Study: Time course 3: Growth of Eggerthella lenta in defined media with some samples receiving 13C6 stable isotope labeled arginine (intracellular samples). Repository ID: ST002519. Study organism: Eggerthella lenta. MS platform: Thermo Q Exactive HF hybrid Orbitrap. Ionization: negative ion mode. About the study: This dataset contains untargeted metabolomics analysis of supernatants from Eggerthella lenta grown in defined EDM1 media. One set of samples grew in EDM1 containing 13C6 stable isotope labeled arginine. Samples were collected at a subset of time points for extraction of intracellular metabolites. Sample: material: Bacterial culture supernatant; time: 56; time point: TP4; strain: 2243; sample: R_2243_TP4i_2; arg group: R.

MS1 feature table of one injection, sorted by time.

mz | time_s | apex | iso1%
288.990 | 493 | 2.3e4 | -
198.979 | 493 | 2.3e4 | -
80.975 | 493 | 2.2e4 | -
156.984 | 493 | 1.9e4 | -
214.039 | 493 | 1.8e4 | -
137.036 | 493 | 1.8e4 | -
258.081 | 493 | 1.8e4 | -
189.889 | 493 | 1.7e4 | -
85.947 | 493 | 1.7e4 | -
389.006 | 493 | 1.7e4 | -
215.982 | 493 | 1.7e4 | -
158.939 | 493 | 1.7e4 | -
85.004 | 493 | 1.7e4 | -
212.131 | 493 | 1.5e4 | -
422.012 | 493 | 1.5e4 | -
128.062 | 493 | 1.5e4 | -
212.990 | 493 | 1.4e4 | -
192.890 | 493 | 1.4e4 | -
219.003 | 493 | 1.2e4 | -
89.025 | 494 | 1.9e5 | -
98.939 | 494 | 1.2e5 | -
189.940 | 494 | 6.0e4 | -
249.942 | 494 | 4.5e4 | -
207.947 | 494 | 3.9e4 | -
296.962 | 494 | 3.1e4 | -
100.916 | 494 | 2.9e4 | -
182.057 | 494 | 2.8e4 | -
130.937 | 494 | 1.8e4 | -
144.893 | 494 | 1.8e4 | -
270.943 | 494 | 1.8e4 | -
358.009 | 494 | 1.6e4 | -
156.030 | 494 | 1.4e4 | -
248.922 | 495 | 1.7e5 | 14
221.903 | 495 | 2.8e4 | -
246.928 | 495 | 1.6e4 | -
171.947 | 496 | 3.7e4 | -
263.982 | 496 | 2.9e4 | -
285.963 | 496 | 2.9e4 | -
237.871 | 496 | 1.6e4 | -
193.070 | 496 | 1.5e4 | -
305.885 | 496 | 1.2e4 | -
353.951 | 497 | 1.9e4 | -
390.001 | 497 | 1.5e4 | -
159.078 | 497 | 1.2e4 | -
160.936 | 498 | 6.2e4 | -
240.871 | 498 | 2.1e4 | -
154.928 | 498 | 2.0e4 | -
238.870 | 498 | 1.8e4 | -
216.877 | 498 | 1.5e4 | -
316.910 | 499 | 4.1e4 | -
156.947 | 499 | 2.9e4 | -
274.891 | 499 | 2.0e4 | -
189.997 | 499 | 1.9e4 | -
256.847 | 499 | 1.5e4 | -
239.872 | 499 | 1.3e4 | -
212.134 | 499 | 1.3e4 | -
89.025 | 500 | 1.9e5 | -
130.051 | 500 | 1.3e5 | -
299.919 | 500 | 7.3e4 | -
219.955 | 500 | 5.0e4 | -
159.939 | 500 | 1.9e4 | -
234.872 | 500 | 1.7e4 | -
131.083 | 500 | 1.5e4 | -
98.907 | 500 | 1.3e4 | -
177.903 | 501 | 9.9e4 | -
273.891 | 501 | 9.0e4 | -
241.081 | 501 | 7.1e4 | -
258.071 | 501 | 4.3e4 | -
148.970 | 501 | 2.6e4 | -
90.934 | 501 | 2.0e4 | -
178.903 | 501 | 1.8e4 | -
257.857 | 501 | 1.3e4 | -
101.981 | 501 | 1.3e4 | -
136.892 | 501 | 8.7e4 | -
223.909 | 501 | 7.6e4 | -
245.115 | 501 | 3.5e4 | -
377.086 | 502 | 1.3e5 | 12
148.919 | 502 | 1.9e4 | -
349.868 | 502 | 1.7e4 | -
212.017 | 502 | 1.4e4 | -
455.103 | 503 | 9.6e4 | 19
341.109 | 503 | 8.4e4 | 14
459.045 | 503 | 5.3e4 | -
441.035 | 503 | 2.4e4 | -
523.090 | 503 | 1.8e4 | -
439.087 | 503 | 1.8e4 | -
215.869 | 503 | 1.6e4 | -
225.898 | 503 | 1.5e4 | -
172.831 | 504 | 1.6e4 | -
113.008 | 504 | 1.5e4 | -
229.874 | 504 | 1.3e4 | -
325.017 | 505 | 5.6e4 | -
335.891 | 505 | 3.2e4 | -
317.831 | 505 | 2.0e4 | -
407.069 | 505 | 1.2e4 | -
130.051 | 506 | 1.4e5 | -
339.081 | 506 | 9.2e4 | -
163.897 | 506 | 8.2e4 | -
215.877 | 506 | 7.8e4 | -
255.822 | 506 | 6.4e4 | -
257.819 | 506 | 5.6e4 | -
214.880 | 506 | 5.5e4 | -
161.914 | 506 | 4.0e4 | -
315.834 | 506 | 3.8e4 | -
165.895 | 506 | 3.2e4 | -
187.861 | 506 | 3.2e4 | -
153.869 | 506 | 3.0e4 | -
192.900 | 506 | 2.9e4 | -
119.908 | 506 | 2.8e4 | -
174.956 | 506 | 2.6e4 | -
417.025 | 506 | 2.6e4 | -
265.851 | 506 | 2.6e4 | -
160.842 | 506 | 2.5e4 | -
285.909 | 506 | 2.5e4 | -
439.007 | 506 | 2.3e4 | -
162.839 | 506 | 2.1e4 | -
259.817 | 506 | 2.1e4 | -
155.866 | 506 | 2.1e4 | -
144.893 | 506 | 2.0e4 | -
325.862 | 506 | 1.9e4 | -
159.887 | 506 | 1.9e4 | -
211.886 | 506 | 1.7e4 | -
169.834 | 506 | 1.5e4 | -
237.898 | 506 | 1.4e4 | -
196.877 | 506 | 1.3e4 | -
167.837 | 506 | 1.2e4 | -
144.930 | 506 | 1.2e4 | -
96.970 | 507 | 1.6e5 | -
180.900 | 507 | 3.7e4 | -
294.831 | 507 | 2.5e4 | -
136.863 | 507 | 2.4e4 | -
219.846 | 507 | 2.3e4 | -
264.882 | 507 | 2.0e4 | -
224.909 | 507 | 1.8e4 | -
328.904 | 507 | 1.5e4 | -
312.837 | 507 | 1.3e4 | -
116.952 | 507 | 2.6e4 | -
144.956 | 507 | 2.1e4 | -
367.907 | 507 | 2.0e4 | -
189.858 | 507 | 1.9e4 | -
147.963 | 507 | 1.5e4 | -
252.904 | 507 | 1.2e4 | -
132.868 | 508 | 7.4e4 | -
119.947 | 508 | 6.9e4 | -
258.916 | 508 | 6.7e4 | -
164.957 | 508 | 6.5e4 | -
134.865 | 508 | 5.4e4 | -
180.973 | 508 | 4.9e4 | -
326.904 | 508 | 4.7e4 | -
207.919 | 508 | 4.1e4 | -
229.901 | 508 | 3.7e4 | -
135.895 | 508 | 3.4e4 | -
199.851 | 508 | 3.1e4 | -
115.897 | 508 | 3.0e4 | -
121.944 | 508 | 2.3e4 | -
232.945 | 508 | 2.2e4 | -
243.900 | 508 | 1.9e4 | -
170.871 | 508 | 1.7e4 | -
197.890 | 508 | 1.7e4 | -
386.842 | 508 | 1.4e4 | -
104.954 | 508 | 1.3e4 | -
174.887 | 508 | 1.3e4 | -
212.911 | 508 | 1.3e4 | -
189.932 | 508 | 1.2e4 | -
129.976 | 509 | 1.8e5 | -
248.961 | 509 | 4.8e4 | -
102.957 | 509 | 3.9e4 | -
196.895 | 509 | 3.5e4 | -
394.891 | 509 | 2.9e4 | -
316.948 | 509 | 2.1e4 | -
260.916 | 509 | 1.9e4 | -
239.903 | 509 | 1.9e4 | -
267.848 | 509 | 1.7e4 | -
332.870 | 509 | 1.6e4 | -
254.927 | 509 | 1.6e4 | -
275.880 | 509 | 1.6e4 | -
136.910 | 509 | 1.3e4 | -
275.906 | 509 | 1.3e4 | -
221.843 | 509 | 1.3e4 | -
343.894 | 509 | 1.2e4 | -
408.824 | 509 | 1.2e4 | -
232.026 | 509 | 2.5e4 | -
170.833 | 509 | 2.2e4 | -
164.039 | 510 | 8.9e4 | -
88.004 | 511 | 2.4e4 | -
173.105 | 511 | 2.1e4 | -
128.062 | 511 | 1.3e4 | -
89.005 | 511 | 1.2e4 | -
281.037 | 512 | 8.0e4 | -
200.997 | 512 | 6.7e4 | -
203.021 | 512 | 6.4e4 | -
285.990 | 512 | 6.1e4 | -
391.056 | 512 | 5.7e4 | -
290.992 | 512 | 5.5e4 | -
208.058 | 512 | 4.6e4 | -
216.110 | 512 | 4.0e4 | -
231.921 | 512 | 3.8e4 | -
146.059 | 512 | 3.8e4 | -
358.980 | 512 | 3.4e4 | -
298.027 | 512 | 2.2e4 | -
459.044 | 512 | 2.1e4 | -
433.073 | 512 | 2.1e4 | -
263.961 | 512 | 2.0e4 | -
205.018 | 512 | 2.0e4 | -
229.024 | 512 | 1.7e4 | -
323.973 | 512 | 1.6e4 | -
181.039 | 512 | 1.6e4 | -
115.916 | 512 | 1.6e4 | -
125.036 | 512 | 1.6e4 | -
246.987 | 512 | 1.5e4 | -
333.009 | 512 | 1.5e4 | -
426.967 | 512 | 1.4e4 | -
268.964 | 512 | 1.4e4 | -
393.057 | 512 | 1.3e4 | -
159.078 | 512 | 1.2e4 | -
127.051 | 512 | 1.5e5 | -
331.996 | 512 | 1.3e5 | 14
244.987 | 512 | 1.0e5 | -
265.021 | 512 | 9.0e4 | -
227.985 | 512 | 7.5e4 | -
381.101 | 512 | 7.5e4 | -
284.980 | 512 | 6.1e4 | -
182.987 | 512 | 4.9e4 | -
243.039 | 512 | 4.8e4 | -
349.024 | 512 | 2.3e4 | -
381.027 | 512 | 2.2e4 | -
135.011 | 512 | 1.3e4 | -
307.983 | 513 | 1.2e4 | -
144.956 | 514 | 1.8e4 | -
89.025 | 515 | 1.8e5 | -
272.087 | 515 | 1.5e5 | -
102.020 | 515 | 1.3e5 | -
167.980 | 515 | 7.8e4 | -
186.934 | 515 | 6.9e4 | -
185.947 | 515 | 6.2e4 | -
157.931 | 515 | 4.2e4 | -
350.029 | 515 | 3.7e4 | -
340.074 | 515 | 3.4e4 | -
408.060 | 515 | 2.9e4 | -
249.942 | 515 | 2.8e4 | -
245.964 | 515 | 1.2e5 | -
175.073 | 515 | 4.9e4 | -
147.030 | 515 | 4.3e4 | -
203.937 | 515 | 4.1e4 | -
116.931 | 515 | 3.7e4 | -
189.940 | 515 | 3.5e4 | -
163.991 | 515 | 3.2e4 | -
246.962 | 515 | 2.6e4 | -
312.999 | 515 | 2.5e4 | -
86.025 | 515 | 2.2e4 | -
189.946 | 515 | 2.1e4 | -
258.979 | 515 | 1.9e4 | -
212.134 | 515 | 1.7e4 | -
290.037 | 515 | 1.5e4 | -
257.995 | 515 | 1.5e4 | -
391.872 | 515 | 1.4e4 | -
72.993 | 515 | 1.3e4 | -
116.997 | 515 | 1.3e4 | -
128.037 | 515 | 1.2e4 | -
273.990 | 516 | 2.0e5 | 11
203.960 | 516 | 1.6e5 | -
299.048 | 516 | 1.6e5 | -
217.064 | 516 | 1.2e5 | -
159.971 | 516 | 1.1e5 | -
223.994 | 516 | 1.1e5 | -
367.034 | 516 | 9.9e4 | -
104.032 | 516 | 9.7e4 | -
262.998 | 516 | 9.2e4 | -
161.994 | 516 | 8.6e4 | -
350.006 | 516 | 8.6e4 | -
290.969 | 516 | 8.5e4 | -
211.990 | 516 | 8.4e4 | -
141.960 | 516 | 8.1e4 | -
104.039 | 516 | 7.7e4 | -
72.009 | 516 | 7.6e4 | -
298.974 | 516 | 7.2e4 | -
311.003 | 516 | 7.2e4 | -
342.000 | 516 | 6.1e4 | -
242.969 | 516 | 5.5e4 | -
105.032 | 516 | 5.1e4 | -
368.040 | 516 | 4.8e4 | -
247.034 | 516 | 4.6e4 | -
436.028 | 516 | 4.6e4 | -
209.078 | 516 | 4.2e4 | -
202.012 | 516 | 4.1e4 | -
297.966 | 516 | 3.4e4 | -
312.951 | 516 | 3.4e4 | -
116.905 | 516 | 3.1e4 | -
438.028 | 516 | 3.0e4 | -
116.952 | 516 | 2.8e4 | -
389.014 | 516 | 2.6e4 | -
426.072 | 516 | 2.6e4 | -
259.995 | 516 | 2.6e4 | -
149.046 | 516 | 2.5e4 | -
304.001 | 516 | 2.5e4 | -
370.041 | 516 | 2.4e4 | -
411.983 | 516 | 2.2e4 | -
300.972 | 516 | 2.1e4 | -
184.964 | 516 | 1.9e4 | -
307.008 | 516 | 1.9e4 | -
359.968 | 516 | 1.8e4 | -
264.998 | 516 | 1.7e4 | -
212.990 | 516 | 1.6e4 | -
165.019 | 516 | 1.6e4 | -
114.949 | 516 | 1.6e4 | -
504.015 | 516 | 1.5e4 | -
179.056 | 516 | 1.5e4 | -
201.934 | 516 | 1.4e4 | -
116.038 | 516 | 1.3e4 | -
85.999 | 516 | 1.3e4 | -
233.930 | 517 | 1.6e5 | 11
104.040 | 517 | 1.1e5 | 13
104.054 | 517 | 8.2e4 | -
231.868 | 517 | 7.5e4 | -
376.990 | 517 | 6.2e4 | -
193.931 | 517 | 5.0e4 | -
382.021 | 517 | 4.6e4 | -
291.982 | 517 | 4.2e4 | -
187.958 | 517 | 3.6e4 | 20
143.952 | 517 | 2.8e4 | -
330.985 | 517 | 2.8e4 | -
198.958 | 517 | 2.3e4 | -
360.974 | 517 | 2.3e4 | -
494.059 | 517 | 2.1e4 | -
212.019 | 517 | 1.9e4 | -
404.003 | 517 | 1.6e4 | -
63.993 | 517 | 1.5e4 | -
471.020 | 517 | 1.3e4 | -
141.002 | 517 | 1.3e4 | -
231.953 | 517 | 1.3e4 | -
61.241 | 517 | 1.2e4 | -
188.942 | 517 | 1.2e5 | -
362.876 | 517 | 2.7e4 | -
325.993 | 517 | 1.8e4 | -
200.023 | 517 | 1.8e4 | -
329.977 | 517 | 1.4e4 | -
324.987 | 517 | 1.3e4 | -
68.014 | 517 | 1.2e4 | -
240.010 | 518 | 7.8e4 | -
231.998 | 518 | 6.4e4 | -
243.953 | 518 | 5.9e4 | -
91.020 | 518 | 5.4e4 | -
115.944 | 518 | 2.7e4 | -
231.906 | 518 | 1.6e4 | -
282.946 | 518 | 1.6e4 | -
220.950 | 518 | 1.2e4 | -
257.001 | 518 | 1.2e4 | -
307.998 | 519 | 3.2e4 | -
248.958 | 519 | 2.8e4 | -
147.000 | 519 | 2.0e4 | -
317.953 | 519 | 1.9e4 | -
298.941 | 519 | 1.6e4 | -
251.966 | 519 | 1.6e4 | -
205.961 | 519 | 1.2e4 | -
134.895 | 520 | 1.9e5 | -
136.892 | 520 | 6.4e4 | -
197.963 | 520 | 5.8e4 | -
249.966 | 520 | 2.5e4 | -
146.933 | 520 | 2.3e4 | -
271.948 | 520 | 2.3e4 | -
98.949 | 520 | 1.8e4 | -
339.935 | 520 | 1.7e4 | -
216.929 | 520 | 1.5e4 | -
238.870 | 520 | 1.4e4 | -
301.937 | 520 | 1.4e4 | -
142.982 | 520 | 1.3e4 | -
213.880 | 520 | 1.6e5 | -
129.976 | 520 | 9.3e4 | -
177.903 | 520 | 8.9e4 | -
201.906 | 520 | 6.1e4 | -
163.897 | 520 | 6.0e4 | -
223.909 | 520 | 5.6e4 | -
273.891 | 520 | 5.5e4 | -
215.877 | 520 | 5.4e4 | -
161.914 | 520 | 4.3e4 | -
119.035 | 520 | 3.8e4 | -
181.947 | 520 | 3.3e4 | -
196.895 | 520 | 3.2e4 | -
316.910 | 520 | 2.8e4 | -
214.880 | 520 | 2.8e4 | -
258.916 | 520 | 2.7e4 | -
180.973 | 520 | 2.6e4 | -
229.901 | 520 | 2.4e4 | -
131.046 | 520 | 2.2e4 | -
180.900 | 520 | 2.1e4 | -
153.869 | 520 | 1.8e4 | -
207.919 | 520 | 1.6e4 | -
184.916 | 520 | 1.6e4 | -
119.908 | 520 | 1.6e4 | -
178.903 | 520 | 1.6e4 | -
326.904 | 520 | 1.6e4 | -
102.957 | 520 | 1.5e4 | -
232.945 | 520 | 1.5e4 | -
192.900 | 520 | 1.5e4 | -
294.831 | 520 | 1.4e4 | -
285.909 | 520 | 1.4e4 | -
196.903 | 520 | 1.3e4 | -
274.891 | 520 | 1.3e4 | -
89.025 | 521 | 2.0e5 | -
111.020 | 521 | 1.5e5 | -
